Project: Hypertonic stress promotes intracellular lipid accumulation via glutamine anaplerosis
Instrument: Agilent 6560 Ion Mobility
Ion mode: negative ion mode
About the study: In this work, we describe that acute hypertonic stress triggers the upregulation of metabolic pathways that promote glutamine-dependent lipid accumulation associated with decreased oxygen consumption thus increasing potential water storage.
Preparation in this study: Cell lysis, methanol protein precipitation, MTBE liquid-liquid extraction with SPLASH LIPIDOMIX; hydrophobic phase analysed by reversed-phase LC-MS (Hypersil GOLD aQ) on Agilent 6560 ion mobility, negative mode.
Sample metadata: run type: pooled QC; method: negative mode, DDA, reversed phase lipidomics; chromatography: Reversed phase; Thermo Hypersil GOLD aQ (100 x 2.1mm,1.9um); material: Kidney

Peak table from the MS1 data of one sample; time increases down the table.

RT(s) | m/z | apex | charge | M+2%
1318 | 279.0045 | 3.3e3 | - | -
1319 | 447.0176 | 4.6e3 | - | -
1319 | 469.0219 | 4.4e3 | - | -
1319 | 286.9984 | 4.3e3 | - | -
1319 | 299.0001 | 4.1e3 | - | -
1319 | 397.0146 | 4.0e3 | - | -
1319 | 745.0429 | 4.0e3 | - | -
1319 | 657.0377 | 3.9e3 | - | -
1319 | 358.9987 | 3.8e3 | - | -
1319 | 531.0164 | 3.7e3 | - | -
1319 | 729.0435 | 3.6e3 | - | -
1319 | 403.0113 | 3.5e3 | - | -
1319 | 461.0186 | 3.5e3 | - | -
1319 | 419.0174 | 3.5e3 | - | -
1319 | 521.0273 | 3.4e3 | - | -
1320 | 495.0208 | 4.7e3 | - | -
1320 | 336.9980 | 4.0e3 | - | -
1320 | 619.0315 | 3.8e3 | - | -
1320 | 763.0417 | 3.8e3 | - | -
1321 | 301.0041 | 4.8e3 | - | -
1321 | 515.0201 | 4.4e3 | - | -
1321 | 699.0398 | 4.3e3 | - | -
1321 | 477.0207 | 3.9e3 | - | -
1321 | 761.0427 | 3.5e3 | - | -
1321 | 913.0572 | 3.4e3 | - | -
1321 | 821.0503 | 3.4e3 | - | -
1322 | 276.9981 | 4.2e3 | - | -
1322 | 565.0260 | 4.1e3 | - | -
1322 | 549.0239 | 4.0e3 | - | -
1322 | 381.0101 | 3.8e3 | - | -
1322 | 155.0712 | 3.7e3 | - | -
1322 | 703.0415 | 3.5e3 | - | -
1323 | 471.0137 | 4.3e3 | - | -
1323 | 283.0018 | 4.2e3 | - | -
1323 | 613.0239 | 4.2e3 | - | -
1323 | 681.0259 | 3.8e3 | - | -
1323 | 645.0347 | 3.6e3 | - | -
1323 | 923.0579 | 3.4e3 | - | -
1324 | 497.0208 | 4.7e3 | - | -
1324 | 465.0159 | 4.6e3 | - | -
1324 | 593.0294 | 3.7e3 | - | -
1324 | 811.0461 | 3.6e3 | - | -
1324 | 525.0220 | 3.5e3 | - | -
1325 | 473.0138 | 4.6e3 | - | -
1325 | 739.0375 | 3.8e3 | - | -
1326 | 369.0010 | 5.2e3 | - | -
1326 | 661.0349 | 4.1e3 | - | -
1326 | 483.0199 | 4.0e3 | - | -
1326 | 557.0285 | 3.8e3 | - | -
1326 | 819.0467 | 3.6e3 | - | -
1326 | 283.0072 | 3.6e3 | - | -
1326 | 705.0340 | 3.4e3 | - | -
1326 | 909.0534 | 3.4e3 | - | -
1326 | 329.0005 | 3.4e3 | - | -
1327 | 286.9943 | 5.0e3 | - | -
1327 | 379.0073 | 4.3e3 | - | -
1327 | 499.0199 | 4.2e3 | - | -
1327 | 683.0382 | 4.0e3 | - | -
1327 | 589.0344 | 4.0e3 | - | -
1327 | 689.0358 | 3.4e3 | - | -
1327 | 539.0167 | 3.3e3 | - | -
1328 | 467.0161 | 4.9e3 | - | -
1328 | 325.0036 | 4.1e3 | - | -
1328 | 485.0172 | 4.1e3 | - | -
1328 | 531.0228 | 4.1e3 | - | -
1328 | 771.0472 | 3.9e3 | - | -
1328 | 563.0309 | 3.8e3 | - | -
1328 | 463.0168 | 3.8e3 | - | -
1328 | 349.0031 | 3.7e3 | - | -
1328 | 493.0234 | 3.7e3 | - | -
1328 | 425.0096 | 3.7e3 | - | -
1328 | 803.0461 | 3.7e3 | - | -
1328 | 603.0238 | 3.6e3 | - | -
1328 | 733.0414 | 3.6e3 | - | -
1328 | 937.0524 | 3.4e3 | - | -
1328 | 773.0404 | 3.4e3 | - | -
1328 | 443.0128 | 3.3e3 | - | -
1328 | 595.0291 | 4.7e3 | - | -
1328 | 365.0126 | 4.1e3 | - | -
1330 | 339.0063 | 5.4e3 | - | -
1330 | 509.0215 | 4.2e3 | - | -
1330 | 505.0207 | 3.7e3 | - | -
1330 | 491.0204 | 3.7e3 | - | -
1330 | 637.0452 | 3.3e3 | - | -
1331 | 276.9942 | 5.0e3 | - | -
1331 | 421.0102 | 4.7e3 | - | -
1331 | 581.0249 | 4.4e3 | - | -
1331 | 445.0166 | 4.0e3 | - | -
1331 | 363.0108 | 3.9e3 | - | -
1331 | 755.0430 | 3.8e3 | - | -
1331 | 313.0046 | 3.5e3 | - | -
1331 | 327.0052 | 3.3e3 | - | -
1331 | 357.0025 | 4.8e3 | - | -
1331 | 301.0055 | 4.3e3 | - | -
1331 | 353.0084 | 4.2e3 | - | -
1331 | 725.0394 | 4.0e3 | - | -
1331 | 573.0332 | 3.5e3 | - | -
1331 | 905.0581 | 3.5e3 | - | -
1331 | 359.0055 | 3.4e3 | - | -
1331 | 295.0049 | 3.4e3 | - | -
1331 | 337.0276 | 3.3e3 | - | -
1331 | 889.0544 | 3.3e3 | - | -
1332 | 427.0145 | 4.1e3 | - | -
1332 | 693.0434 | 4.0e3 | - | -
1332 | 647.0355 | 3.9e3 | - | -
1332 | 571.0249 | 3.8e3 | - | -
1333 | 269.0013 | 4.5e3 | - | -
1333 | 435.0127 | 4.5e3 | - | -
1333 | 527.0236 | 4.1e3 | - | -
1333 | 389.0098 | 4.1e3 | - | -
1333 | 260.9970 | 3.9e3 | - | -
1333 | 429.0204 | 3.6e3 | - | -
1333 | 535.0220 | 3.5e3 | - | -
1333 | 673.0370 | 3.5e3 | - | -
1333 | 553.0232 | 3.4e3 | - | -
1335 | 313.0085 | 4.9e3 | - | -
1335 | 417.0114 | 4.4e3 | - | -
1335 | 629.0301 | 4.2e3 | - | -
1335 | 723.0398 | 3.9e3 | - | -
1335 | 687.0356 | 3.8e3 | - | -
1335 | 397.0137 | 3.4e3 | - | -
1336 | 453.0146 | 4.2e3 | - | -
1336 | 242.9885 | 4.1e3 | - | -
1336 | 871.0530 | 4.0e3 | - | -
1336 | 663.0337 | 3.5e3 | - | -
1336 | 883.0562 | 3.4e3 | - | -
1336 | 847.0504 | 3.3e3 | - | -
1336 | 401.0092 | 5.2e3 | - | -
1336 | 273.0129 | 4.5e3 | - | -
1336 | 479.0197 | 4.1e3 | - | -
1336 | 224.9973 | 3.6e3 | - | -
1336 | 653.0357 | 3.5e3 | - | -
1336 | 523.0202 | 3.3e3 | - | -
1336 | 623.0356 | 3.3e3 | - | -
1337 | 333.0100 | 5.0e3 | - | -
1337 | 627.0314 | 4.2e3 | - | -
1337 | 657.0358 | 3.8e3 | - | -
1337 | 759.0431 | 3.6e3 | - | -
1337 | 753.0387 | 3.4e3 | - | -
1338 | 341.0047 | 6.7e3 | - | -
1338 | 437.0176 | 4.8e3 | - | -
1338 | 537.0217 | 4.7e3 | - | -
1338 | 697.0381 | 3.9e3 | - | -
1338 | 513.0239 | 3.8e3 | - | -
1338 | 637.0285 | 3.5e3 | - | -
1338 | 539.0182 | 3.5e3 | - | -
1339 | 559.0257 | 4.8e3 | - | -
1339 | 276.9989 | 4.2e3 | - | -
1339 | 679.0368 | 4.0e3 | - | -
1339 | 429.0149 | 4.0e3 | - | -
1339 | 649.0323 | 3.8e3 | - | -
1339 | 721.0412 | 3.7e3 | - | -
1339 | 703.0410 | 3.5e3 | - | -
1339 | 739.0455 | 3.5e3 | - | -
1339 | 262.9935 | 3.5e3 | - | -
1340 | 387.0180 | 3.9e3 | - | -
1340 | 633.0294 | 3.8e3 | - | -
1340 | 549.0173 | 3.5e3 | - | -
1341 | 625.0373 | 3.9e3 | - | -
1341 | 655.0347 | 3.7e3 | - | -
1341 | 881.0545 | 3.3e3 | - | -
1342 | 601.0297 | 4.3e3 | - | -
1342 | 577.0273 | 4.0e3 | - | -
1342 | 727.0392 | 3.6e3 | - | -
1342 | 951.0598 | 3.3e3 | - | -
1343 | 493.0235 | 4.5e3 | - | -
1343 | 469.0218 | 4.3e3 | - | -
1343 | 613.0324 | 3.7e3 | - | -
1343 | 593.0317 | 3.7e3 | - | -
1343 | 843.0474 | 3.5e3 | - | -
1343 | 479.0199 | 3.5e3 | - | -
1343 | 901.0514 | 3.5e3 | - | -
1343 | 216.9908 | 3.5e3 | - | -
1343 | 873.0502 | 3.4e3 | - | -
1343 | 607.0246 | 3.4e3 | - | -
1343 | 619.0303 | 3.4e3 | - | -
1344 | 415.0144 | 5.0e3 | - | -
1344 | 371.0100 | 4.1e3 | - | -
1344 | 551.0244 | 4.0e3 | - | -
1344 | 457.0133 | 3.8e3 | - | -
1344 | 381.0069 | 3.6e3 | - | -
1344 | 861.0552 | 3.3e3 | - | -
1345 | 319.0013 | 5.2e3 | - | -
1345 | 286.9986 | 4.5e3 | - | -
1345 | 545.0249 | 4.5e3 | - | -
1345 | 541.0256 | 3.8e3 | - | -
1345 | 397.0126 | 3.8e3 | - | -
1345 | 503.0212 | 3.6e3 | - | -
1345 | 489.0141 | 3.6e3 | - | -
1345 | 587.0288 | 3.4e3 | - | -
1346 | 329.0041 | 4.3e3 | - | -
1346 | 605.0288 | 3.9e3 | - | -
1346 | 303.0030 | 3.8e3 | - | -
1346 | 371.0062 | 3.7e3 | - | -
1346 | 645.0308 | 3.7e3 | - | -
1346 | 773.0454 | 3.6e3 | - | -
1346 | 525.0276 | 3.5e3 | - | -
1346 | 683.0426 | 3.4e3 | - | -
1346 | 781.0441 | 3.3e3 | - | -
1346 | 255.0043 | 3.3e3 | - | -
